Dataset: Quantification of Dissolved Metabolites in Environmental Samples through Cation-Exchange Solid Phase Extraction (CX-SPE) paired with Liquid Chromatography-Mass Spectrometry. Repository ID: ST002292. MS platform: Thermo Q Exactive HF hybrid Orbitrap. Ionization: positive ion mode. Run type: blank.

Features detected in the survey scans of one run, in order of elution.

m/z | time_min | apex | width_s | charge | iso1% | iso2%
179.118 | 5.23 | 3.1e4 | 131 | - | - | -
314.179 | 5.23 | 2.8e4 | 33 | - | - | -
149.060 | 5.23 | 2.2e4 | 16 | - | - | -
108.045 | 5.23 | 1.9e4 | 6 | - | - | -
127.062 | 5.23 | 1.8e4 | 19 | - | - | -
131.082 | 5.23 | 1.7e4 | 7 | - | - | -
144.081 | 5.25 | 2.5e4 | 23 | - | - | -
98.060 | 5.25 | 2.4e4 | 121 | - | - | -
245.150 | 5.25 | 1.7e4 | 8 | - | - | -
141.102 | 5.25 | 1.7e4 | 12 | - | - | -
166.086 | 5.26 | 1.0e5 | 13 | - | - | -
147.055 | 5.26 | 9.8e4 | 26 | - | - | -
181.102 | 5.26 | 7.6e4 | 17 | - | - | -
94.053 | 5.26 | 2.1e4 | 7 | - | - | -
149.014 | 5.26 | 1.8e4 | 10 | - | - | -
134.090 | 5.28 | 3.2e4 | 17 | - | - | -
84.045 | 5.28 | 2.2e4 | 16 | - | - | -
108.081 | 5.28 | 2.0e4 | 34 | - | - | -
416.373 | 5.28 | 1.6e4 | 7 | - | - | -
135.097 | 5.30 | 1.3e5 | 14 | 1 | 17 | -
355.102 | 5.30 | 2.2e4 | 16 | - | - | -
120.081 | 5.31 | 7.5e4 | 17 | - | - | -
173.130 | 5.31 | 2.9e4 | 6 | - | - | -
134.097 | 5.31 | 2.7e4 | 21 | - | - | -
178.986 | 5.31 | 2.4e4 | 51 | - | - | -
182.045 | 5.31 | 2.2e4 | 11 | - | - | -
430.020 | 5.31 | 1.7e4 | 6 | - | - | -
209.013 | 5.31 | 1.7e4 | 15 | - | - | -
255.207 | 5.31 | 1.5e4 | 5 | - | - | -
151.092 | 5.33 | 3.9e4 | 24 | - | - | -
140.143 | 5.33 | 1.7e4 | 9 | - | - | -
105.045 | 5.34 | 1.3e5 | 19 | - | - | -
127.125 | 5.34 | 4.1e4 | 17 | - | - | -
126.078 | 5.34 | 3.5e4 | 69 | - | - | -
175.140 | 5.34 | 2.3e4 | 10 | - | - | -
167.118 | 5.34 | 1.6e4 | 12 | - | - | -
177.113 | 5.34 | 1.6e4 | 9 | - | - | -
227.290 | 5.34 | 1.6e4 | 5 | - | - | -
439.211 | 5.34 | 1.6e4 | 20 | - | - | -
657.255 | 5.36 | 1.5e4 | 6 | - | - | -
436.343 | 5.37 | 2.6e4 | 14 | - | - | -
344.228 | 5.37 | 1.9e4 | 12 | - | - | -
550.709 | 5.39 | 3.4e4 | 42 | - | - | -
506.039 | 5.39 | 2.5e4 | 65 | - | - | -
218.211 | 5.39 | 2.3e4 | 28 | - | - | -
445.667 | 5.39 | 2.1e4 | 14 | - | - | -
234.185 | 5.39 | 2.1e4 | 29 | - | - | -
101.108 | 5.39 | 2.1e4 | 10 | - | - | -
410.183 | 5.39 | 2.0e4 | 14 | - | - | -
680.994 | 5.39 | 1.8e4 | 14 | - | - | -
95.050 | 5.39 | 1.7e4 | 16 | - | - | -
156.102 | 5.40 | 2.6e4 | 21 | - | - | -
220.169 | 5.40 | 2.2e4 | 25 | - | - | -
161.096 | 5.40 | 2.1e4 | 88 | - | - | -
251.223 | 5.40 | 1.9e4 | 20 | - | - | -
314.179 | 5.40 | 1.8e4 | 12 | - | - | -
105.045 | 5.42 | 1.2e5 | 10 | - | - | -
114.066 | 5.42 | 4.2e4 | 28 | - | - | -
179.064 | 5.42 | 2.4e4 | 52 | - | - | -
240.142 | 5.42 | 1.7e4 | 15 | - | - | -
121.076 | 5.42 | 1.7e4 | 6 | - | - | -
328.202 | 5.42 | 1.6e4 | 11 | - | - | -
708.511 | 5.42 | 1.5e4 | 5 | - | - | -
113.084 | 5.42 | 1.5e4 | 21 | - | - | -
300.202 | 5.42 | 1.5e4 | 14 | - | - | -
134.056 | 5.44 | 2.6e4 | 12 | - | - | -
294.134 | 5.44 | 1.9e4 | 18 | - | - | -
590.064 | 5.45 | 3.1e4 | 10 | - | - | -
100.040 | 5.45 | 3.1e4 | 21 | - | - | -
212.900 | 5.45 | 2.4e4 | 5 | - | - | -
385.197 | 5.45 | 2.0e4 | 21 | - | - | -
152.071 | 5.45 | 2.0e4 | 5 | - | - | -
308.197 | 5.45 | 1.7e4 | 8 | - | - | -
354.337 | 5.45 | 1.7e4 | 13 | - | - | -
242.284 | 5.45 | 1.6e4 | 14 | - | - | -
135.044 | 5.45 | 1.5e4 | 10 | - | - | -
116.107 | 5.47 | 7.2e4 | 30 | - | - | -
194.129 | 5.47 | 2.1e4 | 29 | - | - | -
329.171 | 5.47 | 1.5e4 | 7 | - | - | -
150.091 | 5.49 | 1.7e4 | 9 | - | - | -
532.439 | 5.52 | 2.0e4 | 19 | - | - | -
210.185 | 5.52 | 1.8e4 | 15 | - | - | -
204.124 | 5.52 | 1.6e4 | 6 | - | - | -
164.107 | 5.53 | 1.9e4 | 38 | - | - | -
227.287 | 5.53 | 1.8e4 | 7 | - | - | -
155.082 | 5.55 | 1.9e4 | 27 | - | - | -
126.077 | 5.58 | 2.9e4 | 8 | - | - | -
663.453 | 5.58 | 2.0e4 | 23 | - | - | -
82.066 | 5.58 | 2.0e4 | 40 | - | - | -
369.101 | 5.58 | 2.0e4 | 11 | - | - | -
82.945 | 5.58 | 1.9e4 | 30 | - | - | -
261.121 | 5.60 | 2.3e4 | 36 | - | - | -
399.347 | 5.60 | 1.8e4 | 13 | - | - | -
113.060 | 5.61 | 1.9e4 | 24 | - | - | -
182.118 | 5.61 | 1.6e4 | 15 | - | - | -
150.091 | 5.63 | 2.1e4 | 62 | - | - | -
340.123 | 5.63 | 2.1e4 | 25 | - | - | -
149.060 | 5.63 | 2.0e4 | 14 | - | - | -
255.207 | 5.63 | 1.7e4 | 17 | - | - | -
421.049 | 5.63 | 1.7e4 | 4 | - | - | -
198.112 | 5.63 | 1.6e4 | 12 | - | - | -
420.121 | 5.64 | 1.1e5 | 86 | - | - | -
136.994 | 5.64 | 3.3e4 | 15 | - | - | -
304.176 | 5.64 | 1.6e4 | 14 | - | - | -
167.082 | 5.64 | 1.6e4 | 19 | - | - | -
152.107 | 5.64 | 1.5e4 | 30 | - | - | -
105.045 | 5.66 | 1.2e5 | 16 | - | - | -
198.185 | 5.66 | 2.8e4 | 147 | - | - | -
383.134 | 5.66 | 1.8e4 | 10 | - | - | -
355.102 | 5.66 | 1.8e4 | 19 | - | - | -
217.107 | 5.66 | 1.8e4 | 21 | - | - | -
124.112 | 5.66 | 1.5e4 | 14 | - | - | -
512.504 | 5.67 | 2.4e4 | 20 | - | - | -
94.053 | 5.67 | 2.1e4 | 18 | - | - | -
233.915 | 5.67 | 2.1e4 | 7 | - | - | -
410.183 | 5.67 | 1.8e4 | 15 | - | - | -
136.971 | 5.67 | 1.8e4 | 63 | - | - | -
314.179 | 5.67 | 1.6e4 | 7 | - | - | -
388.196 | 5.67 | 1.5e4 | 14 | - | - | -
61.068 | 5.67 | 1.5e4 | 16 | - | - | -
474.145 | 5.69 | 2.7e4 | 20 | - | - | -
144.927 | 5.69 | 2.4e4 | 76 | - | - | -
280.170 | 5.69 | 2.4e4 | 33 | - | - | -
179.064 | 5.69 | 2.3e4 | 37 | - | - | -
371.229 | 5.69 | 1.9e4 | 7 | - | - | -
126.055 | 5.69 | 1.8e4 | 5 | - | - | -
294.134 | 5.69 | 1.7e4 | 9 | - | - | -
406.223 | 5.69 | 1.6e4 | 7 | - | - | -
132.056 | 5.71 | 2.1e4 | 42 | - | - | -
451.116 | 5.71 | 2.1e4 | 11 | - | - | -
141.102 | 5.71 | 1.8e4 | 8 | - | - | -
273.146 | 5.71 | 1.7e4 | 13 | - | - | -
210.185 | 5.71 | 1.7e4 | 6 | - | - | -
100.040 | 5.71 | 1.6e4 | 7 | - | - | -
464.993 | 5.71 | 1.5e4 | 8 | - | - | -
668.156 | 5.72 | 3.1e4 | 14 | - | - | -
256.264 | 5.72 | 1.8e4 | 22 | - | - | -
135.044 | 5.72 | 1.6e4 | 9 | - | - | -
137.054 | 5.74 | 2.0e4 | 14 | - | - | -
89.060 | 5.74 | 1.4e4 | 9 | - | - | -
245.981 | 5.75 | 8.5e4 | 15 | - | - | -
215.103 | 5.75 | 2.2e4 | 50 | - | - | -
101.108 | 5.75 | 2.0e4 | 57 | - | - | -
318.123 | 5.75 | 1.8e4 | 8 | - | - | -
163.123 | 5.75 | 1.8e4 | 14 | - | - | -
101.079 | 5.75 | 1.6e4 | 8 | - | - | -
194.104 | 5.77 | 5.8e4 | 18 | - | - | -
140.107 | 5.77 | 2.1e4 | 46 | - | - | -
316.321 | 5.77 | 1.8e4 | 8 | - | - | -
198.112 | 5.77 | 1.7e4 | 6 | - | - | -
435.087 | 5.78 | 3.1e4 | 15 | - | - | -
153.066 | 5.78 | 2.3e4 | 37 | - | - | -
457.068 | 5.80 | 3.7e4 | 18 | - | - | -
126.077 | 5.80 | 2.9e4 | 13 | - | - | -
150.112 | 5.80 | 2.3e4 | 37 | - | - | -
382.201 | 5.82 | 2.1e4 | 18 | - | - | -
240.142 | 5.82 | 1.5e4 | 8 | - | - | -
286.201 | 5.82 | 1.5e4 | 5 | - | - | -
105.045 | 5.83 | 1.0e5 | 4 | - | - | -
132.066 | 5.83 | 2.9e4 | 25 | - | - | -
369.101 | 5.83 | 2.1e4 | 10 | - | - | -
268.155 | 5.83 | 2.1e4 | 46 | - | - | -
181.109 | 5.83 | 1.7e4 | 28 | - | - | -
246.134 | 5.83 | 1.7e4 | 21 | - | - | -
225.123 | 5.83 | 1.5e4 | 11 | - | - | -
244.264 | 5.85 | 2.6e4 | 89 | - | - | -
138.969 | 5.85 | 2.2e4 | 29 | - | - | -
251.223 | 5.85 | 2.0e4 | 8 | - | - | -
398.994 | 5.85 | 1.7e4 | 7 | - | - | -
227.283 | 5.85 | 1.7e4 | 9 | - | - | -
202.108 | 5.85 | 1.7e4 | 9 | - | - | -
406.057 | 5.85 | 1.6e4 | 10 | - | - | -
289.176 | 5.86 | 2.3e4 | 30 | - | - | -
224.092 | 5.86 | 2.2e4 | 9 | - | - | -
209.128 | 5.86 | 1.9e4 | 11 | - | - | -
170.129 | 5.86 | 1.8e4 | 13 | - | - | -
180.109 | 5.86 | 1.6e4 | 34 | - | - | -
452.321 | 5.86 | 1.5e4 | 8 | - | - | -
203.045 | 5.88 | 3.8e4 | 32 | - | - | -
108.081 | 5.88 | 2.0e4 | 34 | - | - | -
397.398 | 5.88 | 1.9e4 | 11 | - | - | -
164.118 | 5.88 | 1.5e4 | 18 | - | - | -
144.081 | 5.89 | 2.6e4 | 15 | - | - | -
154.050 | 5.89 | 2.3e4 | 19 | - | - | -
164.107 | 5.89 | 2.1e4 | 36 | - | - | -
211.108 | 5.89 | 2.1e4 | 33 | - | - | -
176.118 | 5.89 | 1.6e4 | 8 | - | - | -
105.045 | 5.91 | 1.1e5 | 11 | - | - | -
112.062 | 5.91 | 6.6e4 | 12 | - | - | -
96.056 | 5.91 | 5.9e4 | 18 | - | - | -
120.056 | 5.91 | 4.4e4 | 19 | - | - | -
156.113 | 5.91 | 3.6e4 | 27 | - | - | -
84.081 | 5.91 | 2.9e4 | 182 | - | - | -
148.112 | 5.91 | 2.5e4 | 63 | - | - | -
84.045 | 5.91 | 2.5e4 | 41 | - | - | -
220.169 | 5.91 | 2.4e4 | 13 | - | - | -
422.202 | 5.91 | 1.7e4 | 9 | - | - | -
242.285 | 5.91 | 1.6e4 | 8 | - | - | -
328.202 | 5.91 | 1.6e4 | 10 | - | - | -
149.060 | 5.91 | 1.6e4 | 6 | - | - | -
